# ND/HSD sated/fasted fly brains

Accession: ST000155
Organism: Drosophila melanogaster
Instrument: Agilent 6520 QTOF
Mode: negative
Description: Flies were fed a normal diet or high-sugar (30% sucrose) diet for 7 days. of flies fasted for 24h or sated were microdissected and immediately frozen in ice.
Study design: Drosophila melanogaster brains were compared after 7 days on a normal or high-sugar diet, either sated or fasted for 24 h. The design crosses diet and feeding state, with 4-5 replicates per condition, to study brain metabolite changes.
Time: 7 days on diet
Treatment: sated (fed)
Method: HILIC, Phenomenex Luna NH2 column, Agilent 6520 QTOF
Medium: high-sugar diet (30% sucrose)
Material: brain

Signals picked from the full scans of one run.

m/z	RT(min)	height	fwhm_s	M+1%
276.856	16.63	1.2e3	37	-
255.230	16.65	1.3e3	8	-
233.042	16.65	8.1e2	22	-
114.926	16.66	1.9e3	88	-
190.899	16.66	9.9e2	16	-
192.954	16.66	8.6e2	28	-
254.955	16.66	7.7e2	14	-
270.932	16.68	8.1e2	15	-
176.932	16.68	7.9e2	9	-
174.953	16.70	2.0e3	36	-
157.124	16.70	1.4e3	16	-
234.923	16.70	1.3e3	7	-
196.913	16.70	8.2e2	7	-
156.945	16.71	1.4e3	32	-
150.940	16.71	1.3e3	67	-
293.082	16.73	9.9e2	12	-
326.851	16.73	9.9e2	22	-
156.911	16.73	9.4e2	12	-
152.934	16.73	8.8e2	16	-
173.102	16.75	1.3e3	8	-
270.874	16.76	1.4e3	37	-
254.883	16.76	8.1e2	7	-
310.895	16.80	1.4e3	23	-
260.881	16.80	1.2e3	20	-
196.906	16.85	9.2e2	6	-
230.860	16.95	7.6e2	26	-
293.889	17.00	7.5e2	13	-
270.881	17.01	1.1e3	6	-
445.051	17.03	1.8e3	10	-
312.060	17.05	1.3e3	9	-
296.086	17.05	1.0e3	10	-
233.045	17.05	9.1e2	31	-
121.029	17.05	7.7e2	23	-
210.914	17.06	2.5e3	86	-
248.870	17.06	1.3e3	92	-
293.893	17.08	9.9e2	17	-
236.861	17.10	1.6e3	46	-
214.914	17.10	9.5e2	6	-
176.928	17.10	9.2e2	10	-
212.908	17.13	9.5e2	32	-
336.897	17.15	1.7e3	36	-
270.878	17.15	1.3e3	26	-
222.885	17.15	8.6e2	6	-
171.138	17.16	1.1e3	57	-
174.955	17.20	2.3e3	75	-
156.987	17.20	8.5e2	24	-
140.012	17.23	2.1e3	10	-
294.884	17.25	7.9e2	10	-
176.046	17.28	8.6e2	8	-
214.910	17.31	1.2e3	9	-
188.934	17.31	1.1e3	17	-
192.902	17.36	1.9e3	100	-
248.972	17.36	1.4e3	32	-
173.103	17.36	1.1e3	19	-
171.139	17.36	1.0e3	24	-
188.937	17.38	1.2e3	54	-
194.940	17.53	1.7e3	7	-
141.018	17.53	1.3e3	15	-
350.050	17.53	1.1e3	10	-
150.941	17.60	8.7e2	9	-
192.903	17.65	1.7e3	45	-
171.006	17.68	1.6e3	11	-
270.881	17.68	1.4e3	23	-
288.910	17.68	1.2e3	38	-
173.098	17.70	1.0e3	7	-
295.995	17.70	9.1e2	12	-
176.982	17.71	1.2e3	21	-
280.020	17.71	1.0e3	7	-
94.982	17.71	9.3e2	38	-
196.905	17.71	9.2e2	38	-
176.930	17.71	7.8e2	46	-
233.924	17.73	2.1e3	49	-
234.922	17.73	2.0e3	61	-
255.233	17.73	1.1e3	25	-
150.936	17.73	7.9e2	11	-
1030.014	17.80	1.4e3	5	-
967.999	17.80	1.2e3	5	-
691.980	17.80	7.6e2	16	-
248.969	17.93	9.9e2	14	-
214.911	17.95	1.4e3	22	-
274.883	17.95	8.2e2	13	-
173.102	17.96	8.9e2	6	-
150.938	17.96	8.8e2	47	-
288.907	17.98	1.6e3	19	-
335.901	17.98	8.3e2	41	-
132.936	18.08	1.7e3	52	-
337.898	18.11	8.4e2	36	-
560.139	18.14	2.5e3	12	-
210.921	18.16	1.8e3	12	-
165.021	18.16	7.9e2	4	-
880.019	18.23	3.0e3	7	-
1002.922	18.23	2.0e3	7	-
1000.923	18.23	1.7e3	12	-
255.234	18.28	1.3e3	66	-
248.974	18.28	1.3e3	22	-
807.990	18.28	8.7e2	8	-
1034.988	18.28	7.7e2	36	-
176.929	18.29	9.3e2	16	-
283.265	18.29	7.8e2	46	-
257.925	18.31	8.7e2	30	-
